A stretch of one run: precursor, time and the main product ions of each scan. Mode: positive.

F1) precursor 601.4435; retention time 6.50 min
strong (>25%):
601.4424
medium (5-25%):
291.1822
weak (<5%):
599.4486 / 347.2139 / 292.1834 / 311.2464 / 285.2353 / 598.4182 / 107.0572 / 348.2108 / 105.0399 / 109.0717 / 171.0944 / 187.1287 / 599.3058 / 205.1415 / 125.0332 / 131.0637

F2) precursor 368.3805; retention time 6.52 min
strong (>25%):
368.3808 / 298.2986
medium (5-25%):
284.2819 / 299.3017
weak (<5%):
159.0947 / 366.3612 / 123.0893 / 145.0788 / 143.0624 / 133.0749 / 157.0763 / 109.0754 / 102.0621 / 299.0470 / 161.1076 / 171.0938 / 366.2780 / 199.1290

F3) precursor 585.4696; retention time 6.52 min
strong (>25%):
585.4692
medium (5-25%):
547.3281
weak (<5%):
413.2173 / 558.0117 / 548.3344 / 469.2803 / 525.3467 / 414.2220 / 393.9621 / 583.4559 / 445.3104 / 357.1499 / 105.0412 / 470.2842 / 257.1723 / 583.4193

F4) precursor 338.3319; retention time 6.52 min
strong (>25%):
167.9719 / 256.2485
medium (5-25%):
135.0913 / 338.3303 / 121.0742 / 83.0532 / 111.0541 / 97.0718 / 169.9689 / 88.0449 / 167.1217 / 149.1086 / 125.0699 / 100.0463 / 336.1745 / 85.0701 / 95.0555 / 69.0344

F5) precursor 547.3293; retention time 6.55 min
strong (>25%):
547.3293
weak (<5%):
545.3953 / 493.9970 / 544.4695 / 137.1066 / 181.0631 / 147.0921 / 121.0736 / 105.0413 / 544.3755 / 400.2964 / 489.4019

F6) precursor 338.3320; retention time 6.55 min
strong (>25%):
167.9719 / 256.2476
medium (5-25%):
338.3333 / 95.0563 / 168.9750 / 97.0712 / 336.1765 / 81.0373 / 169.9667 / 83.0553 / 128.0811 / 149.1077
weak (<5%):
109.0719 / 257.2546 / 79.0228 / 321.3050 / 69.0357 / 135.0920

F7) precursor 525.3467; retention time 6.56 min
strong (>25%):
413.2171 / 414.2202 / 469.2817 / 357.1532
medium (5-25%):
470.2843 / 301.0839 / 358.1543 / 525.3500 / 347.1673 / 415.2245 / 523.4067
weak (<5%):
210.1320 / 100.0816 / 522.5938 / 95.0547 / 471.2868 / 291.0991 / 523.3322

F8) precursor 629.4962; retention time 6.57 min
strong (>25%):
629.4969
weak (<5%):
313.2643 / 531.3666 / 627.4583 / 355.0611 / 81.0381 / 461.3190 / 314.2639 / 517.3538 / 123.0906

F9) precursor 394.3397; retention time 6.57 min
strong (>25%):
394.3400
medium (5-25%):
134.0715
weak (<5%):
322.2425 / 323.2499 / 135.0742 / 392.2908

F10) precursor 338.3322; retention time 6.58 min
strong (>25%):
167.9721 / 256.2501
medium (5-25%):
121.0747 / 338.3293 / 135.0911 / 107.0582 / 97.0715 / 163.1259 / 95.0562 / 93.0392 / 336.1747 / 109.0712 / 111.0522 / 169.9689 / 83.0512 / 149.1083 / 114.0638 / 184.8690

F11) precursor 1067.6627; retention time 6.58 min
strong (>25%):
1067.6616
medium (5-25%):
1031.6864 / 616.3925
weak (<5%):
210.1314 / 1032.6897 / 1033.6842 / 262.1285 / 489.2909 / 1065.6494 / 617.3947 / 438.2725 / 376.2034 / 1034.6864 / 490.2986 / 224.1501 / 385.2687 / 211.1335 / 487.2914

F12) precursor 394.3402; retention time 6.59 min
strong (>25%):
394.3398
medium (5-25%):
134.0711
weak (<5%):
322.2428 / 323.2484 / 135.0751 / 324.2542

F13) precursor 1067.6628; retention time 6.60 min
strong (>25%):
1067.6614
medium (5-25%):
616.3923 / 1031.6835
weak (<5%):
262.1277 / 1032.6884 / 489.2907 / 210.1290 / 1033.6843 / 617.3981 / 376.2044 / 438.2737 / 1065.6487 / 490.3007 / 362.1871 / 211.1330 / 1034.6863 / 474.2433 / 439.2727

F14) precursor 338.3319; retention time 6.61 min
strong (>25%):
167.9715 / 256.2471
medium (5-25%):
338.3322 / 169.9679 / 168.9770 / 121.0742 / 111.0504 / 114.0625 / 93.0396 / 109.0710 / 100.0470 / 336.1663
weak (<5%):
139.0878 / 303.2966 / 135.0901 / 125.0683 / 95.0563 / 137.1095

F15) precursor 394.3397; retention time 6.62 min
strong (>25%):
394.3399
medium (5-25%):
134.0714
weak (<5%):
322.2426 / 323.2498 / 135.0749 / 324.2522

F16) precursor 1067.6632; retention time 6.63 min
strong (>25%):
1067.6609
medium (5-25%):
616.3941 / 1031.6902
weak (<5%):
210.1328 / 1032.6848 / 262.1265 / 489.2907 / 1033.6904 / 617.3970 / 1065.6447 / 438.2693 / 211.1339 / 1034.6798 / 362.1841

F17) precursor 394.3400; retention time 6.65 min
strong (>25%):
394.3399
medium (5-25%):
134.0714
weak (<5%):
322.2430 / 323.2493 / 135.0744 / 324.2527

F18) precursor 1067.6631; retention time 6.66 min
strong (>25%):
1067.6626
medium (5-25%):
616.3969 / 1031.6875
weak (<5%):
210.1310 / 1032.6848 / 1033.6847 / 489.2878 / 262.1266 / 617.3989 / 211.1341 / 438.2697 / 1034.6863 / 362.1822 / 1065.6276 / 474.2905 / 490.2981 / 618.4014

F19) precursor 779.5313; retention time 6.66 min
strong (>25%):
779.5307 / 495.2893
medium (5-25%):
496.2924 / 355.0616
weak (<5%):
311.2473 / 299.0509 / 359.0196 / 356.0649 / 497.2907 / 429.0829 / 371.0929 / 237.2067 / 357.0590

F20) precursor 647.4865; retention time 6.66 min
strong (>25%):
573.4115 / 545.3793 / 647.4824 / 405.2527 / 629.4771 / 546.3818 / 574.4132 / 645.4064 / 433.2880
medium (5-25%):
475.3368 / 503.3695 / 461.3202 / 630.4815 / 645.4737 / 211.0390 / 392.2420 / 406.2571 / 313.2594

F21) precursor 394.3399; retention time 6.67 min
strong (>25%):
394.3398
medium (5-25%):
134.0714
weak (<5%):
322.2429 / 323.2485 / 135.0746 / 324.2541

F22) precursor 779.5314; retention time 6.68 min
strong (>25%):
779.5318 / 495.2898
medium (5-25%):
496.2923 / 355.0593
weak (<5%):
356.0624 / 497.2982 / 311.2472 / 299.0490 / 223.0465 / 359.0196 / 371.0918 / 284.9976

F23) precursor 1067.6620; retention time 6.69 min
strong (>25%):
1067.6632
medium (5-25%):
616.3899 / 1031.6851
weak (<5%):
1032.6884 / 210.1306 / 489.2903 / 262.1288 / 617.3939 / 1065.6451 / 1033.6985 / 1034.6965 / 438.2709 / 362.1881 / 211.1340 / 490.2928 / 474.2886 / 618.3941

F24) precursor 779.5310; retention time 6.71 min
strong (>25%):
779.5310 / 495.2896
medium (5-25%):
496.2924 / 355.0614 / 359.0201 / 356.0625 / 299.0496 / 223.0467 / 371.0917
weak (<5%):
357.0587 / 284.9970 / 429.0831 / 497.2929 / 311.2463 / 312.2478 / 360.0207 / 300.0498 / 281.0390

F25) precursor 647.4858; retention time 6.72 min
strong (>25%):
545.3787 / 573.4105 / 647.4808 / 574.4135 / 517.3456 / 629.4766 / 433.2859 / 546.3823 / 211.0402 / 405.2542
medium (5-25%):
535.2964 / 138.0033 / 591.3639 / 475.3370 / 420.2753 / 630.4774 / 392.2418 / 393.2494

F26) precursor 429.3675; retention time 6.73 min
strong (>25%):
165.0692 / 139.0871 / 203.1094 / 185.0968 / 121.0745
medium (5-25%):
163.0903 / 149.0725 / 177.0710 / 205.1038 / 191.0878 / 429.3668 / 166.0727 / 219.1218 / 97.0725 / 95.0556 / 111.0889 / 81.0373 / 157.0993

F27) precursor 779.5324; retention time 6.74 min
strong (>25%):
779.5315 / 495.2898
medium (5-25%):
355.0606 / 496.2930 / 299.0498 / 359.0202 / 356.0605 / 223.0464 / 284.9972 / 357.0587 / 371.0932
weak (<5%):
311.2469 / 429.0813 / 497.2946 / 430.0845 / 225.0263 / 167.0334 / 360.0193

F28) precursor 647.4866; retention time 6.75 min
strong (>25%):
545.3802 / 517.3461 / 647.4830 / 573.4103 / 433.2871 / 535.2965 / 546.3846 / 629.4767 / 574.4113 / 591.3593 / 479.2304 / 518.3485
medium (5-25%):
211.0395 / 592.3607 / 420.2776 / 434.2917 / 405.2516 / 475.3337

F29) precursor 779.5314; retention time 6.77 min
strong (>25%):
779.5319 / 495.2897 / 355.0611
medium (5-25%):
496.2925 / 299.0496 / 356.0633 / 359.0209 / 284.9966 / 371.0913 / 223.0481 / 357.0597 / 429.0828
weak (<5%):
360.0206 / 497.2945 / 311.2496 / 300.0491 / 167.0339 / 225.0264

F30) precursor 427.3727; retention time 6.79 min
strong (>25%):
139.0872 / 203.1095 / 185.0970 / 121.0744 / 165.0687
medium (5-25%):
149.0723 / 204.1124 / 140.0904 / 97.0715 / 186.0996 / 177.0697 / 111.0893 / 95.0549 / 97.0349 / 205.1045 / 191.0873 / 157.0995 / 163.0891

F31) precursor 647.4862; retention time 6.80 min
strong (>25%):
545.3804 / 517.3472 / 546.3821 / 647.4814 / 535.2950 / 591.3604 / 629.4776
medium (5-25%):
433.2863 / 479.2307 / 518.3512 / 536.2986 / 645.3716 / 630.4877 / 420.2783 / 592.3644 / 211.0413 / 573.4167 / 335.1349

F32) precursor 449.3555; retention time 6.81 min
strong (>25%):
449.3550
medium (5-25%):
148.9985 / 337.2252
weak (<5%):
447.3576 / 313.2253 / 338.2281 / 384.2600 / 147.0930 / 150.0049 / 398.2740 / 95.0564 / 109.0720 / 121.0749 / 159.0944 / 137.1062 / 105.0437 / 107.0573

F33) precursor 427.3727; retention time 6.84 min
strong (>25%):
139.0871 / 203.1092 / 185.0979 / 121.0744
medium (5-25%):
97.0721 / 140.0901 / 111.0888 / 97.0349 / 204.1116 / 149.0728 / 93.0400 / 186.1013 / 107.0582 / 157.0998 / 167.0849 / 81.0375 / 122.0787 / 95.0552

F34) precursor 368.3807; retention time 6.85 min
strong (>25%):
368.3808
medium (5-25%):
312.3153 / 130.1334
weak (<5%):
256.2488 / 313.3187 / 284.2823 / 131.1361 / 88.0446 / 257.2523 / 159.0936 / 145.0768 / 102.0630 / 366.3100 / 157.0774 / 366.3670 / 200.1838 / 366.2734 / 105.0421

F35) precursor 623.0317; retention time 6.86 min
strong (>25%):
623.0310 / 540.0037 / 477.9856 / 558.0155
medium (5-25%):
393.9634 / 475.9894 / 455.9824 / 413.9706 / 331.9438 / 415.9655 / 541.0073 / 351.9510 / 457.9783 / 289.9312 / 333.9398 / 353.9466 / 269.9227
weak (<5%):
290.9148

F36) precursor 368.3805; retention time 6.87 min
strong (>25%):
368.3802
medium (5-25%):
312.3153 / 130.1336 / 256.2487
weak (<5%):
313.3176 / 257.2535 / 131.1366 / 284.2797 / 366.3055 / 88.0450

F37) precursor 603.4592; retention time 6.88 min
strong (>25%):
603.4587
medium (5-25%):
291.1823
weak (<5%):
347.2115 / 313.2625 / 292.1850 / 109.0719 / 319.2126 / 589.4790 / 601.4346 / 339.2775 / 311.2451 / 600.4972 / 601.4899 / 293.1929 / 349.2259 / 497.2724 / 223.1888 / 601.2983

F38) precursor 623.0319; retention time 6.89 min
strong (>25%):
623.0315 / 540.0038 / 477.9850 / 558.0154
medium (5-25%):
393.9630 / 475.9892 / 455.9827 / 413.9701 / 331.9435 / 415.9662 / 541.0073 / 351.9506 / 289.9312 / 457.9777 / 353.9469
weak (<5%):
333.9404 / 395.9585 / 287.9354

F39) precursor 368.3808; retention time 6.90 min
strong (>25%):
368.3806
medium (5-25%):
312.3154 / 130.1333 / 256.2490
weak (<5%):
313.3181 / 131.1368 / 257.2545 / 284.2849 / 144.1135

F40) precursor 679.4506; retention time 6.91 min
strong (>25%):
549.3112 / 605.3762 / 661.4388 / 493.2474 / 606.3796 / 550.3150 / 662.4432 / 511.2582 / 495.2615
medium (5-25%):
567.3221 / 551.3239 / 679.4518 / 623.3889 / 494.2495 / 439.2004 / 437.1828 / 607.3860 / 496.2658

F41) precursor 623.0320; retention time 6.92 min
strong (>25%):
623.0314 / 540.0037 / 477.9856 / 558.0150
medium (5-25%):
393.9637 / 475.9897 / 455.9821 / 413.9704 / 415.9660 / 331.9436 / 541.0062 / 351.9507 / 289.9304 / 457.9779
weak (<5%):
353.9478 / 269.9237 / 333.9393 / 290.9155

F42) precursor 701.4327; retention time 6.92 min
strong (>25%):
701.4324

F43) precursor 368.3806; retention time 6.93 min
strong (>25%):
368.3806
medium (5-25%):
312.3152 / 130.1338 / 256.2492
weak (<5%):
313.3185 / 257.2510 / 284.2863 / 131.1376 / 95.0558 / 366.2706 / 186.1627 / 366.3629

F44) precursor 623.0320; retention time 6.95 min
strong (>25%):
623.0312 / 540.0037 / 477.9848 / 558.0153
medium (5-25%):
475.9894 / 455.9823 / 393.9628 / 413.9700 / 415.9660 / 541.0060 / 331.9439 / 351.9512 / 457.9784 / 289.9312
weak (<5%):
353.9471 / 287.9345 / 311.9361 / 269.9236

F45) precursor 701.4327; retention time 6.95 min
strong (>25%):
701.4323

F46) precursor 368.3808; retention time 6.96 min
strong (>25%):
368.3802
medium (5-25%):
312.3145 / 130.1339 / 256.2496
weak (<5%):
313.3180 / 257.2531 / 131.1376 / 102.0629 / 284.2820

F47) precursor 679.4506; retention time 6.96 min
strong (>25%):
549.3101 / 605.3734 / 661.4399 / 493.2470 / 606.3784 / 550.3139 / 662.4423 / 511.2582 / 495.2598
medium (5-25%):
567.3242 / 494.2511 / 623.3818 / 439.1977 / 551.3240 / 679.4540 / 437.1841 / 607.3872 / 512.2590

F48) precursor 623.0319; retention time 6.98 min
strong (>25%):
623.0316 / 540.0042 / 477.9849 / 558.0146
medium (5-25%):
393.9641 / 475.9898 / 455.9817 / 413.9719 / 415.9667 / 331.9444 / 541.0063 / 351.9503 / 457.9792 / 289.9323

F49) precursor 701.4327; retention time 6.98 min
strong (>25%):
701.4328
weak (<5%):
699.4161

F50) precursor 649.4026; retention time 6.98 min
strong (>25%):
537.2745 / 593.3386 / 387.1650 / 481.2092 / 538.2776 / 649.4018 / 594.3411
medium (5-25%):
363.1637 / 331.0990 / 495.2617 / 388.1679 / 425.1448 / 307.0989 / 482.2143 / 439.1989 / 419.2306 / 364.1680 / 175.0903

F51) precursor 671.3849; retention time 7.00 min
strong (>25%):
671.3849

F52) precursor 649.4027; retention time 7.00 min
strong (>25%):
537.2742 / 593.3383 / 481.2096 / 387.1643 / 538.2774 / 649.4032
medium (5-25%):
594.3413 / 363.1640 / 425.1446 / 482.2146 / 331.1002 / 388.1678 / 495.2622 / 307.0981 / 369.0821 / 175.0914 / 426.1502 / 539.2814

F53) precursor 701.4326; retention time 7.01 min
strong (>25%):
699.4166
medium (5-25%):
701.4287

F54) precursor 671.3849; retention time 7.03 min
strong (>25%):
671.3850

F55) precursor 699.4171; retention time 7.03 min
strong (>25%):
699.4168

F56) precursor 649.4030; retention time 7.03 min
strong (>25%):
537.2750 / 593.3378 / 387.1642 / 481.2096 / 538.2773 / 649.4016 / 594.3411
medium (5-25%):
363.1643 / 425.1468 / 482.2144 / 495.2622 / 331.0995 / 388.1687 / 307.0979 / 647.4246 / 575.4277 / 407.2707 / 547.3958

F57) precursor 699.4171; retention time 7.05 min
strong (>25%):
699.4166

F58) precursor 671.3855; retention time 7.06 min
strong (>25%):
671.3853
weak (<5%):
601.4460 / 613.3702 / 547.2886 / 299.0492 / 565.3115 / 433.2847 / 356.0600 / 491.2302 / 669.4127 / 621.3737 / 355.0658

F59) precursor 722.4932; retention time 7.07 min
strong (>25%):
621.3699 / 677.4359 / 565.3066 / 678.4385 / 622.3733
medium (5-25%):
415.1969 / 547.2960 / 603.3601 / 491.2301 / 566.3130 / 659.4245 / 604.3603 / 548.2986 / 679.4421 / 471.2630 / 623.3733 / 472.2674 / 509.2439

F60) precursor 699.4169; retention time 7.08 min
strong (>25%):
699.4169

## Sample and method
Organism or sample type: Moorena bouillonii
Mass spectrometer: impact HD
Setting: Paracel Islands
Material: cyanobacterial biomass
Extract: dichloromethane-methanol (2:1)
Shrimp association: shrimp
Latitude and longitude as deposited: 16.85 N, 112.35 E
Title: Moorena bouillonii extracts
Accession: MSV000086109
